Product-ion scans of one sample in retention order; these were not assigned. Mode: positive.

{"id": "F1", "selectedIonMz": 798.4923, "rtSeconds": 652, "data": [[798.4930, 71], [796.5373, 4], [784.5181, 4], [677.5039, 11], [645.5538, 4], [544.2617, 10], [544.2156, 4], [543.2531, 27], [542.2471, 100], [502.2585, 5], [484.2559, 10], [226.9329, 4], [158.9745, 5], [148.0082, 5]]}

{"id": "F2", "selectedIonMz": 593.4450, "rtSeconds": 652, "data": [[593.4470, 12], [591.5919, 3], [227.1191, 5], [226.1143, 14], [225.1100, 100], [191.1739, 3], [95.0742, 3]]}

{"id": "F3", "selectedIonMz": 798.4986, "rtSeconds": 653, "data": [[798.4943, 99], [796.4751, 5], [677.5115, 14], [545.2686, 5], [544.2407, 17], [543.2593, 32], [542.2527, 100], [542.1407, 10], [502.2583, 15], [484.2516, 9], [484.2162, 5], [395.2514, 5], [225.1066, 8], [148.0061, 17]]}

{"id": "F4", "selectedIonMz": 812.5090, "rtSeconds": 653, "data": [[812.5136, 75], [810.4155, 5], [764.4658, 4], [763.4772, 4], [557.4182, 6], [544.2537, 7], [544.1785, 3], [543.2539, 24], [542.2519, 100], [509.1998, 3], [508.2603, 5], [293.1894, 3], [233.0443, 3], [147.9861, 3]]}

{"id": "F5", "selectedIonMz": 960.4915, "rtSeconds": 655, "data": [[957.7181, 2], [896.5340, 2], [827.5078, 3], [826.5112, 16], [826.4349, 4], [825.5118, 50], [825.3333, 2], [824.5088, 100], [824.3508, 9], [544.2667, 2], [543.2550, 6], [543.1970, 2], [542.2522, 27], [226.9503, 2]]}

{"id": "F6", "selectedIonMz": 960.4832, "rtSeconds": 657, "data": [[957.6674, 3], [896.5345, 7], [827.5065, 3], [826.5045, 17], [826.4130, 5], [825.5114, 39], [824.5121, 100], [824.3574, 5], [755.4595, 3], [754.4673, 3], [543.2482, 7], [542.2507, 24], [542.1813, 5], [226.9498, 4]]}

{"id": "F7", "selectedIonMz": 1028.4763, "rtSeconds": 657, "data": [[961.5002, 5], [896.5454, 5], [892.4937, 7], [827.4921, 4], [826.5027, 16], [826.3919, 6], [825.5114, 41], [825.3958, 13], [824.5045, 100], [824.4120, 21], [824.1400, 5], [543.2632, 6], [542.2543, 11], [542.1884, 4]]}

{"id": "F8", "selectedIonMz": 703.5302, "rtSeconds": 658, "data": [[703.5228, 50], [701.5025, 3], [700.5070, 3], [337.1954, 3], [336.1871, 27], [336.1075, 2], [335.1830, 100], [335.0859, 3], [321.2636, 2], [294.9431, 3], [226.9489, 14], [158.9682, 4]]}

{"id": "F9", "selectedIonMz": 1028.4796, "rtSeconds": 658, "data": [[961.4955, 3], [827.5238, 3], [826.5103, 17], [826.3798, 3], [825.5063, 28], [825.3938, 7], [824.5159, 100], [754.4641, 3], [543.2676, 4], [543.2375, 3], [542.2484, 11], [331.2234, 2], [232.9010, 2], [226.9552, 4]]}

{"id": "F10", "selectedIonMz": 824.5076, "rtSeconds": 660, "data": [[824.5046, 94], [754.4596, 4], [544.2397, 8], [543.2578, 33], [543.2121, 8], [543.1428, 2], [542.2507, 100], [540.2317, 2]]}

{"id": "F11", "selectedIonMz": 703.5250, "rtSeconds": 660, "data": [[703.5200, 46], [337.1899, 4], [336.1851, 18], [335.1786, 100], [226.9505, 4]]}

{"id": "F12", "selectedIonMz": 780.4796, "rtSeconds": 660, "data": [[780.4779, 100], [778.4606, 8], [647.5322, 5], [646.5424, 5], [645.5330, 10], [528.2579, 6], [528.2338, 6], [527.2568, 24], [527.1304, 4], [526.2526, 91], [463.2552, 3], [462.2719, 5], [337.2404, 4], [148.0069, 3]]}

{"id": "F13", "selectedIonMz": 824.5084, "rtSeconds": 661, "data": [[824.5052, 100], [754.4660, 3], [545.2504, 2], [544.2533, 13], [543.2560, 27], [542.2505, 99], [542.0887, 3], [540.2341, 5]]}

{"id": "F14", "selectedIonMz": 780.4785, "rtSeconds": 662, "data": [[780.4804, 95], [778.4689, 3], [777.5650, 8], [646.5459, 9], [645.5327, 14], [645.3912, 4], [528.2561, 9], [527.2593, 29], [526.2515, 100], [526.1620, 8], [526.1229, 5], [377.2449, 4], [319.2385, 3], [226.9469, 8]]}

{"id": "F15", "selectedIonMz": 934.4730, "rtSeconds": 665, "data": [[932.7230, 7], [866.5559, 7], [824.5355, 7], [824.2507, 8], [800.4949, 20], [799.5160, 21], [799.4271, 13], [798.4947, 100], [798.3324, 7], [780.4786, 8], [543.2524, 18], [542.2532, 34], [317.1708, 8], [226.9563, 11]]}

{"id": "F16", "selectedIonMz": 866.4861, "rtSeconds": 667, "data": [[864.7186, 7], [800.4984, 24], [800.4296, 7], [799.4989, 50], [799.3702, 7], [798.4991, 100], [798.3460, 8], [798.2750, 7], [583.3805, 12], [543.2567, 16], [542.2590, 43], [542.1819, 9], [226.9471, 6], [201.1604, 6]]}

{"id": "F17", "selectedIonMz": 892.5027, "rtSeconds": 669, "data": [[889.7022, 3], [827.5192, 5], [826.5222, 16], [826.4836, 15], [825.5109, 73], [825.3356, 6], [824.5151, 100], [824.2873, 3], [754.4888, 3], [754.4473, 3], [544.2532, 3], [543.2645, 10], [542.2556, 37], [226.9594, 4]]}

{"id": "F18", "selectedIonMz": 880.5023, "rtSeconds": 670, "data": [[877.6837, 9], [814.5128, 21], [813.5174, 39], [812.5166, 100], [812.3363, 5], [798.4598, 6], [599.4336, 7], [543.2595, 14], [542.2571, 26], [542.2198, 20], [270.9541, 6], [257.1138, 5], [226.9520, 9], [216.9290, 6]]}

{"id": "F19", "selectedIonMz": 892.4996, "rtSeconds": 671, "data": [[890.7033, 4], [827.5274, 8], [826.5173, 24], [825.5100, 65], [825.3209, 4], [824.5104, 100], [824.3168, 4], [544.2437, 4], [543.2529, 13], [542.2515, 36], [542.2005, 6], [540.2287, 4], [323.1863, 4], [226.9486, 4]]}

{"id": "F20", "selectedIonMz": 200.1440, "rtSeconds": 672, "data": [[200.1428, 100], [175.0634, 7], [172.1060, 12], [171.1037, 41], [170.0978, 75], [157.0874, 10], [143.0761, 8], [136.0949, 5]]}

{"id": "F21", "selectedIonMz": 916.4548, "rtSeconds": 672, "data": [[913.5403, 6], [851.5270, 10], [850.5179, 20], [782.4716, 19], [781.4828, 42], [781.4540, 30], [780.4867, 100], [780.4253, 28], [780.3740, 17], [661.4927, 6], [542.2410, 7], [526.2487, 18], [383.2255, 6], [226.9524, 8]]}

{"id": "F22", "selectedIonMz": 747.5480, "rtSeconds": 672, "data": [[747.5493, 43], [745.5323, 6], [679.5775, 7], [380.2094, 19], [379.2070, 100], [355.1872, 6], [333.1605, 8], [273.0816, 6], [271.9813, 6], [270.9759, 13], [270.9557, 9], [158.9406, 6], [135.0056, 6], [127.0515, 6]]}

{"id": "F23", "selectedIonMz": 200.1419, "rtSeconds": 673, "data": [[200.1412, 100], [175.0665, 11], [175.0450, 5], [172.1152, 6], [171.1050, 81], [170.0989, 99], [170.0652, 19], [157.0885, 12], [143.0721, 14]]}

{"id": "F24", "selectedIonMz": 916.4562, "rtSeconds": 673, "data": [[850.5320, 14], [782.4843, 16], [782.4315, 10], [781.4890, 37], [780.4797, 100], [780.3381, 5], [635.4486, 5], [528.2106, 5], [527.2704, 5], [526.2576, 16], [526.1393, 5], [226.9529, 19], [158.9623, 8], [153.0791, 5]]}

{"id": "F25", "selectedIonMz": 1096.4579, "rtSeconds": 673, "data": [[1026.6240, 6], [962.5255, 6], [962.4557, 6], [892.5004, 8], [828.4910, 6], [827.5396, 8], [827.5042, 6], [826.5193, 29], [825.5120, 72], [825.4090, 7], [824.5078, 100], [824.3286, 9], [754.4625, 8], [226.9529, 29]]}

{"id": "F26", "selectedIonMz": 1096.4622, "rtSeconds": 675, "data": [[896.5135, 6], [895.5005, 5], [889.6367, 6], [826.5161, 14], [825.5179, 52], [824.5128, 100], [824.3428, 8], [781.4576, 10], [542.2489, 12], [407.1909, 5], [299.1158, 6], [294.9496, 6], [226.9524, 11], [158.9664, 8]]}

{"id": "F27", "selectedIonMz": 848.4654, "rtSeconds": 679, "data": [[783.4879, 6], [782.4755, 18], [781.4826, 55], [780.4872, 100], [780.3864, 17], [780.2616, 6], [542.2529, 12], [542.2139, 7], [527.2520, 18], [526.2536, 41], [440.1296, 5], [226.9558, 10], [143.9092, 5]]}

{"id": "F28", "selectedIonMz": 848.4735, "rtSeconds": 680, "data": [[782.5374, 8], [782.4829, 13], [781.4874, 45], [780.4822, 100], [543.2573, 7], [542.2313, 5], [527.2656, 7], [526.2482, 34], [526.1578, 5], [267.1723, 3], [264.9523, 4], [226.9439, 7], [158.9651, 6], [131.0151, 4]]}

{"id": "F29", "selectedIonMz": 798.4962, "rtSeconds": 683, "data": [[796.5107, 6], [731.6024, 7], [677.5139, 7], [659.5117, 6], [544.2618, 17], [543.2551, 47], [542.2480, 100], [430.2380, 5], [392.8799, 5], [226.9555, 7], [159.1181, 6], [148.0034, 15]]}

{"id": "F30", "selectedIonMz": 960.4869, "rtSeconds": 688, "data": [[957.7152, 5], [896.5249, 6], [889.6669, 5], [827.5286, 6], [826.5145, 23], [826.4102, 5], [825.5152, 63], [825.3319, 5], [824.5083, 100], [755.4839, 6], [543.2545, 13], [542.2366, 27], [542.1671, 8], [226.9381, 6]]}

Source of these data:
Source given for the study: animalia
MS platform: maXis
Preparation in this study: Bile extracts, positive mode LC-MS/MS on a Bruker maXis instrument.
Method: positive mode LC-MS/MS, maXis
Material: bile
Data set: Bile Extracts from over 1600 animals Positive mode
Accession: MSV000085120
